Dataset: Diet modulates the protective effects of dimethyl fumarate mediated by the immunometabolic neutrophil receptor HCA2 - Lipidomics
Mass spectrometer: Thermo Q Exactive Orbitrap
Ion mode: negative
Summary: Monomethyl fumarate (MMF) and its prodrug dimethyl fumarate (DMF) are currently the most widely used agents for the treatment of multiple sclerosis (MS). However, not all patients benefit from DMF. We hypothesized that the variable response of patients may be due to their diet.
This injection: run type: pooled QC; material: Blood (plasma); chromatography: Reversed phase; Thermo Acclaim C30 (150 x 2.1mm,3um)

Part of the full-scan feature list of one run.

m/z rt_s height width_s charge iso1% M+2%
2206.431 241 1.4e6 9 1 123 85
582.377 241 1.3e6 10 1 35 -
2274.413 241 9.2e5 9 1 111 68
612.388 241 8.3e5 10 1 44 -
538.315 244 7.6e6 10 1 28 -
594.377 244 2.2e6 10 1 33 9
534.356 244 1.8e6 10 1 29 -
704.338 244 1.4e6 24 1 32 8
1003.674 244 1.2e6 10 1 55 18
1295.687 244 1.0e6 17 1 66 27
1117.741 244 6.9e5 12 1 63 -
480.310 245 6.6e6 12 1 25 4
582.382 262 1.1e6 11 1 32 6
522.360 262 7.9e5 10 1 28 5
655.426 281 1.1e6 9 1 44 11
596.397 290 6.7e5 11 1 34 6
601.280 300 1.3e6 10 1 31 7
550.283 300 1.1e6 12 1 38 4
1021.587 300 8.1e5 8 1 77 33
737.255 300 7.9e5 10 1 35 12
1089.573 300 6.4e5 8 1 64 30
465.305 302 5.9e7 10 1 31 3
533.292 302 3.6e6 10 1 35 3
953.599 302 2.0e6 8 1 69 26
669.268 302 1.0e6 10 1 35 10
913.587 312 7.0e5 9 1 69 -
915.602 313 2.9e6 7 1 61 22
961.608 313 7.7e5 7 1 64 22
951.579 313 6.4e5 7 1 63 46
479.322 319 1.1e6 9 1 31 3
605.407 340 1.7e6 8 1 37 10
493.336 340 9.8e5 8 1 32 -
762.536 342 7.0e5 10 1 49 16
804.507 344 2.7e6 11 1 49 16
691.504 344 1.5e6 12 1 39 10
631.483 344 9.9e5 12 1 37 9
940.482 344 7.7e5 11 1 54 22
736.520 345 2.1e7 11 1 48 13
872.495 345 8.0e5 11 1 55 20
694.467 348 7.4e5 13 1 44 10
409.312 351 8.1e5 11 1 40 5
604.463 376 6.9e5 10 1 37 6
574.452 389 3.4e6 9 1 38 6
618.479 402 7.1e5 9 1 39 7
719.535 414 4.4e6 13 1 42 10
659.514 414 2.2e6 13 1 40 8
787.522 414 7.2e5 10 1 58 -
822.530 416 1.1e6 12 1 54 -
764.550 420 6.1e6 11 1 51 16
915.599 422 1.2e6 10 1 58 18
1191.770 422 7.3e5 10 1 63 31
1370.778 423 9.2e6 10 1 74 32
722.498 423 3.1e6 15 1 42 10
898.561 423 2.2e6 11 1 56 16
1438.766 423 1.5e6 10 1 74 32
662.477 423 8.9e5 12 1 43 9
1506.753 423 6.8e5 10 1 68 35
848.545 426 2.4e6 17 1 49 18
745.551 428 7.3e6 11 1 44 12
685.529 428 2.6e6 11 1 43 10
813.538 428 1.0e6 13 - - -
881.524 428 6.9e5 16 1 55 16
748.514 431 1.7e6 16 1 41 11
798.530 436 3.2e6 12 1 48 13
588.467 443 2.1e6 13 1 40 8
942.548 443 1.0e6 13 1 53 18
1010.536 443 6.5e5 13 1 59 21
874.561 445 7.9e6 15 1 54 16
824.545 445 6.7e6 17 1 54 -
892.532 445 8.1e5 17 1 43 -
764.524 445 7.7e5 20 1 50 -
652.456 445 7.0e5 13 1 28 8
608.265 448 8.2e5 10 1 37 -
774.529 450 8.5e6 14 1 47 12
881.519 450 2.0e6 11 1 51 16
714.508 450 1.5e6 14 1 42 11
1472.825 450 7.9e5 14 1 97 46
842.517 450 7.0e5 14 1 46 -
849.548 455 6.9e5 12 - - -
733.550 460 3.8e6 13 1 45 12
740.523 460 2.4e6 21 1 46 12
673.529 460 1.6e6 13 1 43 9
868.532 460 1.4e6 21 1 57 21
936.519 460 8.4e5 18 1 67 20
850.561 462 3.5e7 14 1 51 15
800.545 462 1.6e7 21 1 50 14
918.548 462 3.0e6 14 1 50 15
790.540 462 3.0e6 14 1 52 13
986.535 462 1.7e6 14 1 62 16
1054.523 462 9.2e5 14 1 59 19
807.502 462 9.0e5 17 1 51 11
778.568 466 1.1e6 14 1 49 -
732.563 469 2.3e6 14 - - -
857.518 470 4.6e7 13 1 51 15
925.506 470 4.5e6 13 1 50 17
993.494 470 1.9e6 10 1 53 18
1061.481 470 1.3e6 10 1 63 -
763.561 470 1.1e6 13 1 54 -
1129.468 470 7.3e5 10 1 52 -
1639.079 476 9.8e5 12 1 90 50
1707.066 476 6.7e5 13 1 86 -
826.561 479 5.0e7 15 1 50 14
883.534 479 2.0e7 11 1 52 17
766.539 479 5.2e6 18 1 50 12
894.548 479 3.7e6 18 1 56 15
962.535 479 2.0e6 18 1 54 16
951.522 479 1.8e6 14 1 45 13
1608.119 479 1.4e6 15 1 80 45
1676.107 479 8.1e5 15 1 102 51
1665.093 479 7.5e5 15 1 110 64
1744.093 479 7.2e5 15 1 83 52
900.577 482 1.9e6 17 1 60 18
812.546 482 1.4e6 15 1 50 -
1030.523 482 9.5e5 20 1 59 19
762.507 482 7.1e5 12 1 40 -
1098.510 482 6.4e5 17 1 51 18
833.519 485 1.2e7 15 1 49 14
901.508 485 1.3e6 12 1 42 -
716.569 485 8.0e5 9 1 40 -
859.535 491 5.0e6 13 1 53 16
1474.843 491 1.7e6 13 1 90 41
927.524 491 6.3e5 13 1 55 -
820.515 493 4.6e6 13 1 50 15
838.561 493 7.4e5 16 1 55 -
888.502 493 6.3e5 13 1 55 17
800.546 495 1.2e7 14 1 48 13
1173.762 495 2.2e6 14 1 76 -
740.524 495 1.6e6 14 1 44 12
868.533 495 1.1e6 10 1 45 -
738.509 495 9.0e5 14 1 45 -
936.521 495 6.9e5 13 1 49 -
1175.776 498 7.6e6 15 1 78 33
788.546 498 3.4e6 14 1 47 -
846.529 498 1.1e6 15 1 52 -
1221.781 498 7.8e5 11 1 79 32
1054.523 501 9.8e5 25 1 50 21
849.614 501 6.9e5 15 - - -
828.563 504 6.3e6 15 1 46 14
1724.106 504 2.6e6 12 1 98 58
986.535 504 2.1e6 22 1 52 18
814.561 504 1.7e6 19 - - -
1634.123 504 7.4e5 15 1 66 -
850.560 507 1.7e8 15 1 53 16
747.566 507 7.5e7 12 1 45 11
687.544 507 2.6e7 16 1 43 11
790.539 507 1.6e7 15 1 54 15
1656.120 507 7.5e6 12 1 107 59
1553.125 507 7.5e6 12 1 95 55
918.548 507 6.4e6 19 1 55 18
815.554 507 3.0e6 19 - - -
1621.112 507 2.7e6 12 1 84 51
1450.131 507 2.0e6 12 1 95 43
864.575 507 1.7e6 19 1 62 17
714.553 507 1.3e6 16 - - -
2358.677 507 1.3e6 12 1 166 -
2461.667 507 1.1e6 12 1 120 -
2256.688 507 1.0e6 12 1 67 41
1689.101 507 9.9e5 15 1 105 52
1792.093 507 9.8e5 15 - - -
2426.661 507 8.7e5 12 1 159 -
761.584 507 7.3e5 12 1 40 -
760.557 507 7.2e5 16 - - -
840.532 507 6.6e5 19 1 57 37
1518.119 507 6.3e5 12 1 103 43
816.556 510 2.7e6 19 1 45 11
1682.134 510 1.5e6 12 1 109 56
1579.141 510 8.1e5 12 1 94 43
876.576 513 2.9e7 15 1 54 17
750.529 513 7.6e6 15 1 41 11
690.508 513 1.6e6 15 1 44 -
944.564 513 1.5e6 15 1 62 20
1750.121 513 6.4e5 16 1 102 -
782.638 517 3.4e7 17 1 46 11
722.617 517 8.8e6 17 1 42 10
796.514 517 7.4e6 13 1 45 12
1398.810 517 1.8e6 17 1 73 32
1588.189 517 8.1e5 13 1 106 -
885.547 517 7.9e5 19 - - -
753.542 520 3.7e6 13 1 46 12
850.622 520 2.4e6 17 1 46 -
781.632 520 1.4e6 13 - - -
836.582 520 1.0e6 13 1 44 -
776.545 523 3.4e7 16 1 47 12
716.524 523 5.9e6 16 1 44 12
822.530 523 5.8e6 16 1 50 -
871.534 523 2.7e6 12 1 53 13
844.533 523 1.9e6 12 - - -
762.508 526 8.0e6 17 1 41 11
1558.104 526 4.4e6 14 1 87 -
773.581 526 1.9e6 13 1 41 -
1626.093 526 9.9e5 17 1 75 55
962.536 526 9.2e5 20 1 68 -
1564.199 526 8.6e5 13 1 97 50
902.592 526 8.2e5 27 1 54 -
627.500 526 8.2e5 13 - - -
1632.113 526 7.6e5 14 1 80 -
2408.649 526 6.8e5 10 - - -
826.561 529 3.7e8 17 1 50 14
766.539 529 4.3e7 17 1 46 13
1608.120 529 3.0e7 14 1 100 52
894.548 529 7.3e6 17 1 51 -
1676.108 529 4.7e6 17 1 92 52
2389.671 529 4.5e6 10 1 155 -
840.575 529 3.6e6 17 1 52 -
2459.662 529 1.9e6 10 1 53 -
2457.657 529 1.4e6 14 - - -
870.587 529 1.1e6 17 1 47 -
1744.094 529 8.9e5 14 1 107 55
1544.066 529 8.8e5 14 - - -
972.491 529 8.7e5 17 - - -
767.486 529 7.8e5 14 1 44 -
1409.060 529 7.4e5 14 - - -
740.547 533 4.5e7 14 1 42 -
1522.106 533 3.7e6 14 1 80 40
772.514 533 3.3e6 17 1 41 8
739.541 533 3.0e6 14 - - -
2415.687 533 1.8e6 14 1 133 102
816.531 533 9.7e5 14 1 51 44
808.535 533 7.8e5 24 - - -
852.576 536 9.6e7 17 1 52 15
1634.135 536 9.3e6 14 1 101 51
792.556 536 7.8e6 14 1 50 12
698.558 536 3.5e6 14 1 48 -
920.564 536 2.9e6 14 1 50 -
1702.124 536 2.1e6 11 1 93 -
1660.154 536 2.0e6 14 - - -
788.524 536 1.6e6 17 1 50 -
2484.677 536 1.2e6 11 - - -
866.591 536 1.1e6 14 - - -
1584.120 540 8.7e6 17 1 101 -
1652.111 540 1.6e6 13 1 88 -
849.612 540 1.4e6 14 1 41 -
1679.121 540 1.4e6 26 - - -
2410.656 540 8.4e5 20 - - -
864.576 540 8.3e5 13 - - -
2435.668 540 7.4e5 17 1 108 -
2394.688 540 6.6e5 20 - - -
1611.134 543 7.6e6 27 - - -
802.623 543 2.5e6 13 1 48 -
2367.685 543 1.8e6 14 1 164 97
2341.670 543 1.7e6 14 1 146 -
802.561 546 5.4e8 17 1 48 13
742.539 546 8.0e7 13 1 46 11
1560.121 546 6.6e7 13 1 94 49
2317.672 546 1.2e7 13 1 140 109
870.548 546 7.9e6 24 1 47 14
816.576 546 5.2e6 17 1 47 16
859.534 546 4.9e6 13 1 44 14
804.521 546 4.6e6 20 1 63 -
1628.106 546 4.5e6 21 1 98 50
830.534 546 4.3e6 13 1 50 -
798.530 546 4.1e6 20 1 51 -
846.586 546 1.6e6 21 1 51 17
2385.660 546 1.6e6 13 1 146 108
743.487 546 1.2e6 13 1 52 -
749.582 546 1.1e6 17 1 46 -
1574.135 546 8.1e5 13 1 87 -
257.637 546 6.4e5 13 - - -
909.550 550 3.9e6 11 1 50 -
885.549 550 2.7e6 14 1 48 -
738.509 553 1.9e7 15 - - -
768.556 553 1.5e7 18 1 43 12
1586.134 553 1.5e7 18 1 96 52
822.529 553 4.5e6 15 1 45 -
2370.702 553 1.9e6 24 1 86 42
2411.671 553 1.0e6 24 1 155 106
1496.070 553 9.8e5 11 - - -
828.658 553 7.0e5 14 1 50 -
828.576 557 1.2e8 18 1 50 15
1612.146 557 4.2e6 28 1 100 47
1654.124 557 2.7e6 18 1 104 54
1680.139 557 1.4e6 17 1 85 46
554.515 557 8.5e5 14 - - -
2437.689 557 7.6e5 14 1 124 -
600.521 557 7.1e5 14 - - -
1522.084 557 6.9e5 17 1 88 44
764.524 561 8.8e6 17 1 46 -
835.534 561 6.6e6 17 1 50 15
896.564 561 4.6e6 17 1 51 17
864.577 561 1.7e6 17 - - -
964.551 561 1.5e6 17 1 53 -
938.536 561 1.2e6 21 1 50 15
1722.112 561 9.1e5 17 1 106 60
780.519 564 3.1e6 17 1 50 -
832.511 564 6.6e5 14 1 47 -
933.580 567 1.4e6 13 1 52 -
1623.148 567 1.0e6 13 1 88 51
797.605 571 1.3e8 17 1 47 13
737.584 571 1.9e7 17 1 43 10
714.508 571 5.7e6 13 1 46 10
1550.208 571 4.8e6 10 1 91 47
866.594 571 2.5e6 17 1 31 -
1555.164 571 1.8e6 13 1 105 51
1618.194 571 1.4e6 10 - - -
736.577 571 1.1e6 14 - - -
811.619 571 1.1e6 14 1 54 -
806.533 571 1.1e6 34 1 53 -
1674.172 571 1.1e6 14 1 59 33
1649.168 571 8.1e5 21 1 102 48
852.577 573 5.9e7 18 1 55 27
796.599 573 7.9e6 17 - - -
1638.154 573 7.7e6 18 1 92 47
792.556 573 4.9e6 18 1 51 -
1605.179 573 3.7e6 14 1 98 62
1581.180 573 2.8e6 17 1 91 44
920.564 573 1.9e6 24 1 58 -
836.581 573 1.8e6 18 1 64 20
1706.143 573 1.4e6 18 1 91 54
1636.151 573 1.4e6 18 1 130 -
2421.723 573 9.0e5 18 1 107 90
1660.153 573 8.2e5 14 1 109 86
2445.721 573 7.7e5 14 1 162 101
797.682 573 7.7e5 14 - - -
885.551 577 2.8e8 14 1 52 16
953.538 577 6.7e6 17 1 55 17
1772.104 577 6.5e6 14 1 97 59
1669.126 577 4.6e6 14 1 103 50
1693.126 577 3.6e6 14 1 111 73
790.562 577 3.1e6 17 1 48 -
1794.086 577 1.7e6 14 1 79 50
862.597 577 1.2e6 17 1 56 -
1737.112 577 9.1e5 17 1 115 62
2524.698 577 8.8e5 14 1 110 104
1643.107 577 8.6e5 18 1 97 49
1761.111 577 8.4e5 12 1 113 70
985.474 577 7.6e5 17 1 52 -
746.514 581 4.9e6 15 1 55 -
740.524 581 3.8e6 15 1 52 -
1021.524 581 1.1e6 21 1 57 21
1719.146 581 7.5e5 15 1 91 56
878.593 585 1.1e7 18 1 57 18
810.566 585 4.0e6 18 1 51 -
794.569 585 1.3e6 28 - - -
772.530 585 1.1e6 14 1 57 -
756.519 585 7.9e5 15 1 43 -
946.579 585 7.2e5 18 1 60 -
861.551 592 2.4e7 14 1 50 16
840.577 592 7.1e6 18 1 50 -
851.630 592 4.0e6 14 1 50 16
929.539 592 2.2e6 16 1 50 17
997.526 592 7.6e5 16 1 48 -
780.556 592 6.7e5 26 1 44 -
908.565 592 6.4e5 16 1 49 -
810.531 596 1.1e6 14 1 44 -
709.554 599 5.3e6 12 1 45 10
764.526 599 2.6e6 16 1 47 -
777.541 599 8.1e5 12 - - -
848.547 602 1.3e6 12 1 55 -
786.567 604 1.4e6 16 1 49 -
816.578 608 1.5e7 17 1 51 14
812.583 608 1.1e7 20 1 50 13
756.556 608 1.7e6 17 1 48 12
752.561 608 1.5e6 16 1 47 12
884.565 608 1.4e6 17 - - -
880.570 608 1.0e6 12 1 55 16
952.552 608 7.7e5 13 - - -
806.536 608 6.8e5 17 1 53 -
790.541 608 6.5e5 13 1 49 -
838.598 611 9.9e6 17 1 52 14
722.514 611 6.1e6 14 1 47 -
664.329 611 2.9e6 14 1 39 -
519.406 611 2.0e6 11 1 35 -
842.592 611 2.0e6 20 1 51 -
654.300 611 1.2e6 11 - - -
906.584 611 9.7e5 17 1 51 -
778.579 611 8.9e5 10 - - -
1032.539 611 8.3e5 18 1 52 22
866.501 611 7.5e5 18 - - -
790.502 611 7.1e5 14 - - -
828.577 615 4.1e7 17 1 51 -
473.400 615 2.3e7 14 1 34 6
768.556 615 4.7e6 14 1 45 -
896.564 615 3.6e6 18 1 48 15
748.530 615 1.8e6 29 1 51 -
964.552 615 1.6e6 18 1 56 -
678.381 615 1.6e6 14 - - -
922.580 615 1.2e6 27 1 59 20
619.331 615 1.2e6 14 1 40 -
774.530 615 1.1e6 17 1 45 -
678.345 615 7.9e5 14 - - -
856.599 619 2.3e6 28 - - -
1662.169 619 1.5e6 10 1 95 67
904.608 619 1.2e6 18 1 47 -
1731.159 619 8.7e5 20 1 73 36
1688.184 619 8.2e5 14 1 85 -
878.593 622 7.5e7 14 1 55 18
887.566 622 6.3e6 17 1 51 17
946.580 622 6.0e6 14 1 54 18
819.575 622 2.7e6 14 1 32 -
911.566 622 2.6e6 13 1 57 16
1712.184 622 2.0e6 14 1 107 64
1014.567 622 1.9e6 14 1 59 20
1780.171 622 1.0e6 14 1 113 67
892.607 622 8.2e5 17 1 53 -
1082.555 622 8.0e5 24 1 60 -
778.561 625 2.5e7 17 1 47 12
775.598 625 7.3e6 17 1 50 13
718.540 625 4.3e6 17 1 46 11
788.582 625 3.0e6 17 1 44 11
1452.857 625 2.4e6 13 1 83 39
